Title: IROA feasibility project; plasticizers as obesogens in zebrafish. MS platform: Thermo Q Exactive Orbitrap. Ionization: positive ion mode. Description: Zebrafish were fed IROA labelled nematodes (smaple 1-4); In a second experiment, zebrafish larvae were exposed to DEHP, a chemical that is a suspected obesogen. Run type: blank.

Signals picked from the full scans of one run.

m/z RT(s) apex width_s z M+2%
213.148 673 2.4e4 4 - -
90.506 673 5.4e4 1 - -
155.106 674 1.2e5 4 1 -
216.231 674 3.4e4 3 - -
101.926 674 1.7e4 2 - -
98.008 675 1.7e4 26 - -
90.507 675 6.0e4 2 - -
83.517 676 6.2e4 5 - -
168.085 677 7.0e4 3 2 -
99.014 677 4.4e4 2 - -
83.037 677 3.8e4 16 - -
155.143 677 3.2e4 4 - -
211.133 677 2.3e4 3 - -
137.132 677 1.6e4 5 - -
195.174 677 4.0e4 3 - -
183.137 677 3.5e4 12 - -
285.130 677 1.9e4 2 - -
88.023 678 1.2e5 4 - -
244.226 678 4.0e4 3 - -
201.112 679 5.2e4 4 - -
353.217 679 1.6e4 7 - -
122.096 680 2.0e4 67 - -
268.187 680 5.7e4 14 - -
273.253 680 3.0e4 12 - -
157.084 680 1.6e4 31 - -
97.076 680 7.4e4 278 - -
102.061 681 8.6e4 13 - -
90.548 681 5.5e4 10 - -
83.037 681 3.2e4 7 - -
225.148 681 1.6e4 4 - -
229.199 681 1.2e5 13 - -
83.517 681 6.3e4 5 - -
70.514 681 2.4e4 40 - -
93.024 681 2.1e4 9 - -
88.023 682 1.3e5 5 - -
169.122 682 7.5e4 3 1 -
281.171 682 2.1e4 4 - -
266.152 682 1.1e5 15 - -
172.169 682 2.1e4 4 - -
187.133 682 1.8e4 3 - -
102.062 683 8.1e4 1 - -
89.507 683 1.2e5 5 - -
153.091 683 1.8e4 4 - -
84.960 684 8.2e4 66 - -
73.532 684 6.3e4 5 - -
211.169 684 3.4e4 16 - -
195.137 684 3.3e4 3 - -
132.531 684 3.0e4 1 - -
217.119 684 1.6e4 2 - -
131.552 684 1.6e4 2 - -
174.601 684 2.0e4 9 - -
163.093 684 6.5e4 3 - -
331.248 684 6.3e4 4 1 -
313.236 684 2.5e4 4 - -
205.614 684 2.2e4 3 - -
205.179 685 9.4e4 3 1 -
215.163 685 4.1e4 3 - -
295.226 685 2.4e4 3 - -
142.580 685 2.4e4 3 - -
83.517 685 5.0e4 1 - -
99.014 685 4.7e4 11 - -
185.153 685 3.1e4 16 - -
247.178 685 1.8e4 2 - -
181.122 685 4.9e4 3 1 -
223.096 685 2.3e4 3 - -
267.155 685 2.0e4 15 - -
91.504 686 2.8e4 29 - -
116.015 686 1.6e4 4 - -
89.507 687 1.3e5 2 - -
83.517 687 5.2e4 6 - -
82.518 687 2.0e4 3 - -
317.196 687 2.7e4 2 - -
90.507 688 6.3e4 5 - -
674.507 688 4.1e4 5 1 -
115.112 688 2.6e4 7 - -
90.550 688 2.7e4 2 - -
108.056 688 2.1e4 73 - -
407.298 690 6.4e4 4 1 -
342.101 690 4.2e4 2 1 -
429.282 691 6.7e4 5 1 -
317.048 691 3.7e4 2 - -
220.563 691 2.5e4 2 - -
90.505 691 5.6e4 13 - -
89.008 691 2.0e4 4 - -
689.146 691 1.6e4 4 - -
99.014 691 3.7e4 13 - -
235.167 691 1.8e4 3 - -
89.507 692 1.3e5 5 - -
299.183 692 3.0e4 2 - -
183.091 692 2.8e4 2 - -
245.174 692 7.9e4 2 1 -
83.517 692 5.4e4 3 - -
90.548 692 4.9e4 12 - -
227.164 692 3.5e4 4 - -
251.126 692 1.8e4 3 - -
255.156 692 4.1e4 2 - -
213.148 693 3.9e4 3 - -
167.078 693 1.9e4 3 - -
289.177 693 1.6e4 13 - -
195.137 693 6.2e4 3 - -
